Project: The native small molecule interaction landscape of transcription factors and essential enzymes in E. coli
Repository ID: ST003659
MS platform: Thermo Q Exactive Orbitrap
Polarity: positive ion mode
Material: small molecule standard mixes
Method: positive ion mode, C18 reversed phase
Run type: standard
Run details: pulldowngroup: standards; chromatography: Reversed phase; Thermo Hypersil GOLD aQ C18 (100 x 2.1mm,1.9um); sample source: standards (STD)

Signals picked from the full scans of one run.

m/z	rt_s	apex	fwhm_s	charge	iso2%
314.142	180	9.6e4	4	1	-
227.000	180	4.1e4	12	-	-
228.048	180	3.6e4	4	-	-
451.144	180	1.8e4	5	-	-
161.060	180	1.5e4	4	-	-
266.938	180	1.3e4	7	-	-
187.127	180	1.1e4	15	-	-
497.166	181	8.7e4	4	1	-
520.205	181	3.6e4	4	-	-
316.921	181	1.9e4	35	-	-
388.254	181	1.7e4	14	-	-
439.881	181	1.6e4	34	-	-
314.856	181	1.6e4	18	-	-
175.112	181	1.5e4	7	-	-
305.246	181	1.4e4	15	-	-
217.015	181	1.3e4	25	-	-
191.881	181	1.3e4	13	-	-
240.153	181	1.3e4	23	-	-
230.995	181	1.2e4	12	-	-
241.016	181	1.2e4	7	-	-
198.854	181	1.1e4	15	-	-
199.133	181	1.1e4	31	-	-
265.108	182	2.0e5	5	1	-
226.085	182	1.4e5	5	-	-
173.961	182	1.4e5	5	-	-
239.093	182	1.3e5	5	-	-
220.097	182	8.8e4	4	-	-
289.106	182	6.0e4	4	-	-
197.077	182	5.2e4	61	-	-
283.118	182	5.1e4	7	-	-
263.140	182	4.6e4	4	-	-
242.078	182	4.0e4	4	-	-
233.682	182	3.6e4	5	-	-
301.085	182	2.8e4	4	-	-
296.899	182	2.5e4	36	-	-
266.117	182	2.2e4	4	-	-
341.063	182	2.1e4	17	-	-
178.034	182	2.1e4	16	-	-
298.947	182	1.8e4	9	-	-
225.076	182	1.8e4	18	-	-
447.093	182	1.7e4	15	-	-
154.956	182	1.6e4	26	-	-
327.008	182	1.6e4	19	-	-
165.015	182	1.5e4	12	-	-
294.957	182	1.5e4	31	-	-
249.113	182	1.5e4	10	-	-
338.068	182	1.5e4	16	-	-
350.911	182	1.4e4	21	-	-
219.028	182	1.4e4	16	-	-
315.253	182	1.3e4	4	-	-
342.917	182	1.3e4	7	-	-
247.242	182	1.2e4	12	-	-
408.026	182	1.2e4	10	-	-
185.057	182	1.2e4	13	-	-
219.869	182	1.2e4	11	-	-
158.027	182	1.2e4	14	-	-
566.428	183	1.5e5	5	1	-
322.952	183	3.3e4	65	-	-
192.979	183	2.7e4	159	-	-
366.106	183	2.4e4	4	-	-
328.901	183	1.7e4	14	-	-
223.944	183	1.6e4	12	-	-
243.232	183	1.5e4	22	-	-
300.202	183	1.5e4	33	-	-
234.989	183	1.5e4	22	-	-
172.153	183	1.3e4	12	-	-
215.070	183	1.3e4	5	-	-
193.159	183	1.3e4	9	-	-
499.828	183	1.3e4	16	-	-
219.175	183	1.3e4	16	-	-
153.055	183	1.2e4	14	-	-
449.828	183	1.2e4	6	-	-
192.008	183	1.1e4	9	-	-
284.884	183	1.1e4	13	-	-
190.086	184	4.6e4	6	-	-
208.097	184	4.3e4	4	-	-
355.070	184	1.7e4	22	-	-
299.149	184	1.6e4	22	-	-
283.226	184	1.2e4	10	-	-
150.969	184	1.1e4	12	-	-
336.123	185	4.9e4	8	-	-
273.167	185	4.1e4	8	-	-
251.186	185	3.0e4	6	-	-
321.131	185	2.9e4	12	-	-
186.149	185	2.4e4	5	-	-
276.842	185	1.8e4	36	-	-
190.795	185	1.4e4	7	-	-
290.160	185	1.3e4	32	-	-
166.087	185	1.1e4	14	-	-
241.109	186	1.1e5	5	-	-
463.119	186	8.1e4	4	-	-
201.123	186	4.8e4	4	-	-
342.203	186	4.6e4	3	-	-
414.133	186	3.8e4	4	-	-
231.048	186	3.6e4	24	-	-
427.051	186	2.3e4	8	-	-
182.977	186	2.0e4	34	-	-
203.881	186	1.2e4	18	-	-
206.045	186	9.6e3	12	-	-
183.049	186	8.7e3	7	-	-
390.159	187	2.6e4	10	-	-
185.115	187	2.0e4	7	-	-
355.121	187	1.5e4	11	-	-
229.143	187	1.3e4	14	-	-
185.081	187	1.1e4	12	-	-
254.889	187	9.3e3	4	-	-
251.092	188	7.6e4	7	-	-
233.081	188	3.5e4	6	-	-
253.108	188	3.4e4	7	-	-
191.071	188	2.2e4	15	-	-
399.074	188	1.4e4	5	-	-
235.097	188	9.2e3	4	-	-
333.097	189	9.2e4	52	1	-
323.106	189	7.8e4	4	-	-
301.071	189	3.0e4	19	-	-
318.191	189	2.4e4	20	-	-
266.911	189	1.4e4	6	-	-
280.889	189	1.3e4	27	-	-
264.913	189	1.0e4	6	-	-
219.138	189	1.0e4	7	-	-
181.071	191	4.3e4	12	-	-
153.128	191	3.9e4	6	-	-
355.079	191	1.5e4	13	-	-
324.036	192	7.5e4	4	-	-
247.144	192	5.9e4	4	-	-
244.044	193	2.1e5	6	1	71
269.987	193	1.4e5	6	-	-
212.075	193	1.4e5	4	-	-
204.051	193	9.1e4	6	-	-
155.053	193	7.7e4	4	-	-
243.088	193	6.9e4	6	-	-
172.079	193	6.3e4	6	-	-
220.083	193	5.2e4	6	-	-
187.025	193	5.1e4	7	-	-
177.040	193	5.1e4	5	-	-
202.036	193	4.6e4	3	-	-
405.917	193	4.5e4	4	-	-
163.061	193	4.2e4	11	-	-
266.981	193	3.7e4	10	-	-
207.055	193	3.6e4	4	-	-
193.087	193	3.2e4	12	-	-
346.927	193	3.0e4	5	-	-
218.212	193	2.7e4	5	-	-
188.033	193	2.5e4	4	-	-
348.924	193	1.9e4	4	-	-
345.073	193	1.4e4	7	-	-
345.336	193	1.1e4	13	-	-
381.190	193	9.7e3	9	-	-
266.046	194	1.7e5	6	-	-
259.986	194	1.5e5	4	-	-
261.042	194	1.3e5	5	-	-
190.040	194	1.1e5	6	-	-
346.995	194	1.1e5	4	-	-
297.960	194	9.5e4	4	-	-
303.997	194	9.4e4	4	-	-
411.127	194	8.0e4	4	-	-
300.990	194	7.3e4	4	-	-
205.036	194	7.1e4	7	-	-
211.094	194	6.8e4	5	-	-
304.995	194	5.4e4	4	-	-
162.045	194	5.4e4	4	-	-
275.058	194	4.9e4	5	-	-
274.040	194	4.1e4	5	-	-
309.015	194	3.9e4	4	-	-
203.128	194	3.3e4	7	-	-
245.070	194	2.1e4	4	-	-
207.066	194	1.9e4	11	-	-
217.144	194	1.7e4	4	-	-
321.046	194	1.7e4	4	-	-
550.159	194	1.4e4	6	-	-
250.894	194	1.2e4	10	-	-
276.032	195	1.9e5	5	-	-
279.983	195	1.5e5	5	-	-
449.066	195	1.4e5	4	-	-
282.092	195	8.3e4	4	-	-
275.024	195	8.2e4	4	-	-
278.061	195	7.9e4	4	-	-
303.020	195	7.3e4	4	-	-
250.066	195	6.9e4	4	-	-
260.050	195	5.6e4	4	-	-
292.076	195	5.4e4	4	-	-
389.936	195	5.4e4	4	-	-
317.035	195	5.0e4	4	-	-
281.979	195	4.4e4	4	-	-
244.006	195	4.3e4	4	-	-
503.127	195	2.2e4	4	-	-
192.175	195	1.7e4	28	-	-
203.990	195	1.6e4	9	-	-
157.123	195	1.3e4	5	-	-
322.020	196	1.1e5	4	-	-
330.127	196	8.3e4	7	-	-
188.071	196	7.8e4	6	-	-
220.097	196	2.5e4	4	-	-
206.081	196	2.0e4	4	-	-
160.076	196	2.0e4	8	-	-
215.128	196	1.6e4	21	-	-
397.918	196	1.5e4	4	-	-
253.216	196	1.5e4	34	-	-
200.201	196	1.1e4	24	-	-
213.113	197	6.7e4	7	-	-
